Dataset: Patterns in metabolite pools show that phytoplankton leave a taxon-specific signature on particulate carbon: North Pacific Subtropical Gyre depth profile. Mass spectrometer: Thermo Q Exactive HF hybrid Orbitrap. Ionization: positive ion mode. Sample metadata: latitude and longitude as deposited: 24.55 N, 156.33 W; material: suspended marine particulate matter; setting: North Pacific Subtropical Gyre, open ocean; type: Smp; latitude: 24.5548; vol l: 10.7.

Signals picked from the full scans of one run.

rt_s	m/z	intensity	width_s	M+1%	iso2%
699	95.050	5.0e4	2	-	-
700	94.546	4.8e4	12	-	-
700	91.030	7.2e4	12	-	-
701	256.264	1.8e5	3	16	-
701	95.050	5.5e4	4	-	-
702	284.295	5.4e4	3	17	-
705	95.050	5.3e4	2	-	-
706	284.331	5.8e4	4	23	-
708	476.280	3.8e5	4	19	9
708	441.243	3.5e5	3	20	8
708	504.311	1.3e5	5	25	9
708	481.235	1.1e5	5	25	9
708	459.253	7.5e4	4	21	-
709	111.021	2.1e5	16	-	-
709	95.050	6.0e4	4	-	-
714	409.314	4.5e5	3	22	3
714	425.288	2.2e5	3	25	-
714	420.332	1.1e5	3	20	-
714	171.138	1.0e5	3	10	-
714	403.306	6.5e4	3	20	-
716	321.243	4.9e4	6	24	-
716	320.235	5.7e4	3	-	-
717	270.316	5.4e4	5	21	-
720	95.050	7.2e4	11	-	-
720	91.030	7.3e4	23	-	-
721	216.096	4.8e4	13	-	-
723	111.021	2.2e5	5	-	-
723	95.050	7.3e4	10	-	-
723	130.534	3.2e5	376	-	-
724	548.391	7.0e4	5	58	-
726	111.021	2.0e5	19	-	-
727	593.367	5.8e4	6	41	-
728	94.546	4.3e4	20	-	-
730	430.390	4.9e4	4	26	-
731	722.521	4.8e4	11	50	14
734	577.412	6.9e4	5	60	-
736	271.275	3.3e5	3	17	-
741	95.050	4.5e4	6	-	-
742	94.546	4.3e4	8	-	-
742	156.991	6.7e4	7	-	-
742	284.295	1.1e5	3	19	-
743	127.039	1.6e5	2	-	-
744	606.433	5.9e4	5	81	-
746	111.021	1.8e5	5	-	-
748	111.021	1.7e5	2	-	-
750	111.021	1.9e5	5	-	-
750	625.267	5.0e4	3	30	-
753	635.454	7.6e4	4	65	-
753	554.177	4.5e4	3	39	28
753	111.021	1.9e5	8	-	-
753	216.096	4.5e4	28	-	-
753	94.546	4.4e4	8	-	-
754	156.991	6.8e4	2	-	-
755	95.050	6.2e4	7	-	-
758	156.991	6.5e4	5	-	-
761	664.475	6.7e4	5	71	-
762	94.546	4.5e4	5	-	-
764	338.342	1.9e5	3	23	-
764	384.348	1.9e5	3	27	-
764	156.991	6.0e4	3	-	-
765	111.021	1.9e5	5	-	-
766	95.050	4.4e4	5	-	-
769	693.496	6.3e4	5	87	-
775	156.991	5.8e4	8	-	-
776	722.517	5.8e4	5	76	-
777	371.316	7.1e4	3	27	-
781	111.021	1.6e5	9	-	-
783	156.991	5.4e4	6	-	-
783	751.538	6.4e4	4	77	-
784	111.021	1.8e5	8	-	-
789	780.559	4.5e4	5	84	-
793	156.991	4.9e4	6	-	-
794	111.021	1.5e5	8	-	-
796	809.580	4.3e4	5	80	-
798	156.991	4.7e4	3	-	-
805	111.021	1.4e5	6	-	-
807	156.991	4.4e4	4	-	-
809	111.021	1.4e5	3	-	-
813	199.181	2.0e5	12	13	-
813	187.127	1.9e5	12	9	4
813	198.185	1.8e5	12	14	14
813	188.062	1.1e5	10	15	-
813	185.115	1.1e5	17	-	-
813	228.232	9.8e4	11	13	-
813	217.089	8.8e4	18	-	-
813	186.185	7.3e4	19	12	-
813	196.048	6.9e4	11	16	-
813	216.096	6.8e4	5	-	-
813	113.060	5.3e4	13	-	-
813	182.027	4.9e4	14	-	-
814	100.076	2.5e5	24	5	-
814	92.038	1.6e5	421	6	-
814	169.141	1.2e5	20	9	-
814	107.071	6.8e4	18	-	-
814	95.050	6.4e4	4	-	-
814	180.073	5.8e4	13	18	-
814	309.131	5.1e4	6	-	-
814	164.136	4.3e4	15	-	-
814	111.021	1.7e5	9	-	-
815	216.096	6.1e4	4	-	-
